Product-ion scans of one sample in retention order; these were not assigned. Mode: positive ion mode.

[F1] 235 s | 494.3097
73.032 18
80.056 18
87.046 12
89.061 92
102.070 33
124.083 25
133.088 100
146.098 9
177.114 30
215.027 10
283.156 13
285.071 13
303.037 12
491.269 11

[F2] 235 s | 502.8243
73.031 8
87.046 11
89.062 79
102.069 13
124.082 14
133.088 100
134.091 7
144.079 17
155.102 11
166.094 6
177.114 39
221.141 8
267.058 6
501.271 12

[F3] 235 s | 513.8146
89.062 83
133.088 100
135.118 13
144.080 35
166.091 26
177.114 64
193.163 17
211.172 11
218.102 11
221.142 14
240.117 12
251.085 19
305.138 11
491.273 14

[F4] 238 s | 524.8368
80.056 7
87.046 12
89.062 73
102.068 12
124.082 10
133.088 100
144.080 13
146.096 8
166.091 9
177.115 36
181.052 37
221.139 10
523.192 15
523.284 14

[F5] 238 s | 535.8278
89.062 63
102.071 7
124.082 7
133.088 100
134.092 6
144.079 35
146.096 10
166.092 19
177.113 53
181.054 7
221.144 14
337.108 12
513.281 10
533.298 11

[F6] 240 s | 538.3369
73.030 8
80.057 17
87.046 14
89.061 63
102.070 30
124.082 31
131.073 7
133.087 100
146.096 8
155.102 9
177.115 23
325.132 7
337.110 26
535.298 16

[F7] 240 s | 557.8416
89.061 65
102.070 6
124.082 9
133.088 100
134.091 7
144.079 37
166.092 20
175.099 8
177.114 47
188.105 10
221.142 13
259.087 16
277.098 33
555.200 18

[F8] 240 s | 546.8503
87.046 2
89.061 15
124.082 3
133.088 24
144.079 5
155.101 2
166.092 2
177.115 11
221.140 2
233.081 16
337.109 100
338.113 15
339.114 3
545.297 3

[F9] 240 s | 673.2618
137.059 4
151.040 25
155.075 6
163.078 16
177.095 11
181.051 100
182.056 10
199.063 6
313.097 6
325.097 9
331.158 6
337.107 5
343.106 7
365.138 7

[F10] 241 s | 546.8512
89.061 5
133.088 5
233.082 18
234.083 2
335.189 2
337.110 100
338.113 19
339.117 3

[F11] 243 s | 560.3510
80.057 19
87.047 11
89.061 69
102.069 25
124.083 27
133.088 85
146.096 11
149.063 12
155.103 11
177.115 28
233.084 11
249.147 26
337.109 100
349.202 14

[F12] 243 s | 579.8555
73.031 10
89.062 67
102.070 15
124.083 31
133.088 100
144.079 22
146.095 12
166.092 16
177.115 43
188.108 13
265.146 9
267.161 41
337.108 30
365.143 12

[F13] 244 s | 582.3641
73.031 8
80.058 16
87.045 16
89.062 64
102.070 38
124.083 34
133.087 100
134.090 8
146.095 10
177.115 34
181.051 8
267.161 37
337.110 22
579.323 10

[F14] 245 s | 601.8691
87.046 11
89.062 56
131.073 11
133.088 100
144.078 36
155.102 9
166.093 27
177.114 51
178.119 8
188.105 16
221.140 12
337.109 15
365.146 9
407.064 18

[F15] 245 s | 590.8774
87.046 12
89.062 54
107.051 16
131.051 10
133.088 100
144.076 11
155.104 16
166.094 11
177.115 39
221.142 11
307.174 22
337.108 23
349.186 11
365.138 10

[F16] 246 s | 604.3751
80.058 11
89.062 64
102.070 29
124.081 22
133.088 100
144.081 10
146.096 9
155.103 16
177.114 35
181.053 10
291.160 17
337.110 12
365.142 23
601.344 13

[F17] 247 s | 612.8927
89.062 79
97.031 12
107.051 21
124.082 29
133.088 100
144.080 24
155.102 21
177.113 45
181.053 15
188.106 12
221.142 14
337.107 17
349.120 12
611.342 27

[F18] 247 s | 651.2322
337.110 100
338.114 21
339.114 3
648.375 17
648.876 10
649.379 6

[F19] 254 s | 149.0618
77.041 25
78.045 4
95.051 39
105.037 100
106.040 12
122.025 3
149.061 19

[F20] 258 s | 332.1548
105.035 26
125.060 3
149.062 100
150.065 10
163.114 2
209.117 6
299.098 2

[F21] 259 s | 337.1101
105.036 4
149.063 2
197.014 3
215.025 2
335.189 100
337.111 32

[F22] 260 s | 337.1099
105.036 3
197.014 2
335.188 100
337.110 21

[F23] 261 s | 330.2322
95.087 2
105.035 25
121.066 2
125.061 9
127.115 4
149.061 100
149.098 2
150.065 7
163.114 3
181.123 4
191.108 4
209.119 22
277.181 2
295.194 2

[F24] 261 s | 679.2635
335.188 15
336.194 5
337.060 3
337.111 50
338.112 10
351.219 6
363.184 3
365.085 3
365.142 100
365.200 5
366.146 25
367.142 3
367.216 5
391.092 3

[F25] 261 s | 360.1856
105.035 68
106.039 5
125.063 3
133.105 3
149.062 7
152.072 3
163.078 100
164.081 12
165.093 3
215.025 4
261.191 5
275.128 4

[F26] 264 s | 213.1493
77.041 6
81.073 2
95.051 13
105.036 100
105.071 4
106.039 8
107.088 3
134.108 2
135.116 2
149.061 35
150.064 2
151.066 2

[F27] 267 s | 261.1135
81.072 4
105.037 9
179.008 5
180.009 4
182.097 5
197.014 14
215.025 25
261.113 100

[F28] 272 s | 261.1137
105.036 18
106.038 5
160.994 7
161.998 4
179.005 11
180.008 6
197.014 25
198.018 8
201.007 4
209.075 5
215.025 39
216.029 11
233.037 4
261.113 100

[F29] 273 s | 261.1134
95.049 4
105.036 23
106.039 8
115.010 3
160.993 11
179.003 11
180.008 9
197.015 32
198.018 11
201.008 3
215.026 33
216.028 7
219.020 6
261.113 100

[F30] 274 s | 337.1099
105.036 26
130.982 7
149.061 8
150.985 12
163.077 8
168.993 8
197.016 18
209.028 13
212.986 8
215.024 13
253.019 10
311.059 9
335.184 31
337.110 100

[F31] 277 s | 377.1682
105.036 21
145.072 10
160.993 10
179.004 23
191.062 9
197.015 40
197.086 22
206.091 11
209.071 12
215.025 58
258.106 100
277.080 8
295.090 43
313.100 24

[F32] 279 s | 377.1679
105.035 22
145.071 9
160.993 12
179.004 25
191.061 10
197.015 45
197.086 21
206.091 13
209.071 11
215.025 63
258.105 100
277.079 10
295.090 49
313.101 28

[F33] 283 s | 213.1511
77.039 14
79.057 9
81.072 6
91.055 3
93.070 5
95.050 10
95.088 4
105.036 100
105.074 4
106.039 7
107.087 6
131.087 3
149.062 45
150.064 5

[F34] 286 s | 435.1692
133.103 2
157.104 1
175.113 8
176.117 2
235.135 13
236.140 2
243.088 1
317.141 3
347.117 1
377.163 9
378.165 1
433.226 2
433.256 2
435.169 100

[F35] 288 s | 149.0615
77.040 26
95.051 29
96.054 3
105.038 100
106.039 5
149.063 24

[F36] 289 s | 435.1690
97.103 23
107.087 12
125.097 67
153.094 11
171.104 32
175.113 13
189.114 50
227.130 90
235.135 30
245.141 100
246.144 12
377.160 17
397.229 12
435.169 57

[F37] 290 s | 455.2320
97.103 4
125.097 3
149.061 7
171.101 3
189.116 3
211.096 21
215.027 3
245.142 7
267.060 2
267.124 18
452.273 3
453.250 4
453.287 3
455.233 100

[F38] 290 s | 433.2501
83.088 10
97.103 27
107.087 12
125.097 71
126.101 8
153.091 11
171.103 41
189.115 58
227.130 100
228.132 12
245.141 98
246.145 11
397.228 12
415.241 15

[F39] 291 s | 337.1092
105.036 8
107.090 6
160.992 4
167.074 4
197.012 4
215.024 8
261.104 4
285.070 4
335.185 17
335.221 15
337.110 100

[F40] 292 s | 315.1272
105.035 39
106.038 4
149.061 100
150.065 9
153.072 2
209.062 10
253.089 3

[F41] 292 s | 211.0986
77.040 7
95.050 10
105.035 100
106.039 5
107.052 4
149.062 46
150.065 4
152.064 7
153.068 2
170.069 2

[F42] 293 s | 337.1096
91.057 4
105.034 4
107.050 3
123.078 4
197.016 5
235.098 4
245.072 6
263.086 4
267.053 4
275.172 4
318.252 9
335.191 13
335.221 6
337.108 100

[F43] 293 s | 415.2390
83.087 18
97.103 49
107.088 23
125.098 100
126.102 14
135.080 15
153.094 12
171.103 19
189.114 43
227.131 62
228.135 11
261.113 11
397.232 10
415.240 32

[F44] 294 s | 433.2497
83.088 7
97.103 19
107.087 10
125.097 51
153.093 7
171.103 26
189.114 36
190.118 4
227.130 100
228.135 10
245.142 51
246.143 7
397.229 9
415.237 15

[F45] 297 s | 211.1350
77.042 6
79.056 3
81.072 2
93.071 2
95.050 10
105.035 100
105.072 3
106.039 7
107.050 2
149.061 47
150.065 3

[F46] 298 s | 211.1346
77.042 9
79.057 4
81.036 3
81.071 2
91.055 3
93.072 2
95.051 15
95.088 2
105.035 100
106.040 6
107.086 3
119.088 2
149.061 62
150.068 4

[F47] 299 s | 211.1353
77.042 6
79.057 5
81.036 4
81.074 5
83.050 5
91.056 5
95.051 12
105.013 3
105.035 100
105.072 6
106.039 6
129.068 3
149.061 36
150.066 4

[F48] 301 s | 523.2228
117.072 18
125.097 6
143.089 11
159.117 7
201.129 26
283.134 12
343.156 17
403.177 28
404.179 10
463.199 69
464.205 19
520.302 9
521.318 20
523.223 100

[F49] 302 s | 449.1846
105.036 3
149.061 2
149.098 3
189.113 2
215.028 3
227.129 4
245.143 3
259.157 3
333.099 12
334.104 4
387.210 2
447.244 6
447.284 6
449.184 100

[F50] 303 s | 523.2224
117.073 18
143.086 15
163.078 10
201.129 22
283.130 14
343.158 17
387.214 9
403.180 37
404.183 9
463.202 78
464.204 25
520.321 12
521.316 29
523.225 100

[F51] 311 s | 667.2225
337.109 60
338.114 10
351.187 7
351.220 9
352.195 3
353.104 100
353.197 7
353.233 20
354.108 21
365.138 4
369.201 3
371.178 3
622.032 3
665.400 5

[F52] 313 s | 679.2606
337.108 50
338.113 11
349.164 2
351.218 5
353.105 7
353.232 3
365.140 100
365.198 3
366.144 24
367.146 2
367.178 3
367.217 3
387.214 5
391.097 2

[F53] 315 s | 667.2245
227.142 4
287.170 2
335.188 8
335.223 5
337.109 100
338.112 24
353.104 90
353.231 5
354.107 17
355.109 3
489.219 3
549.235 5
609.259 12
610.261 3

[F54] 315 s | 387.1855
85.030 8
93.072 7
95.087 7
103.057 7
105.036 8
105.071 100
119.087 7
121.066 24
133.100 10
149.065 12
151.113 8
161.099 8
275.203 7
285.064 8

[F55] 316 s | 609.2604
143.086 10
169.103 7
227.145 20
309.150 7
337.106 11
369.170 11
387.172 14
429.188 12
489.217 24
490.219 7
549.237 62
550.238 21
607.342 7
609.261 100

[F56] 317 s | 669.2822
169.102 11
227.146 21
287.168 8
337.108 34
338.111 7
353.103 20
353.198 11
429.195 9
489.216 20
549.239 33
550.242 10
609.260 65
610.264 21
669.281 100

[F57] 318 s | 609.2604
143.087 6
227.146 23
228.149 8
263.086 6
287.166 6
337.108 14
369.172 7
387.173 11
429.194 10
489.216 25
549.237 57
550.239 16
607.378 6
609.260 100

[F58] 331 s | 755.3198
195.119 3
253.160 11
254.162 3
313.183 5
385.193 3
455.212 4
515.228 5
575.251 7
635.272 16
636.280 6
695.296 41
696.302 15
697.304 4
755.318 100

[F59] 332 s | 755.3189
195.119 4
253.160 9
313.182 6
409.167 3
455.208 3
515.237 4
575.254 9
576.257 4
635.275 21
636.275 6
695.297 46
696.300 14
697.304 3
755.318 100

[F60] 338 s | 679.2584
243.099 2
263.083 3
337.108 45
338.110 11
339.118 2
363.184 3
365.066 2
365.139 100
366.142 22
367.151 4
367.206 3
369.201 3
383.179 2
677.392 4

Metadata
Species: Homo sapiens
Mass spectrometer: maXis
Preparation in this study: Samples extracted with ethanol; C18 reversed-phase UPLC on a Bruker maXis Impact QTOF, positive polarity LC-MS/MS.
Method: C18 RP-UPLC maXis Impact positive mode
Clinical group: healthy late preterm infant
Material: oral cavity swab
Keywords: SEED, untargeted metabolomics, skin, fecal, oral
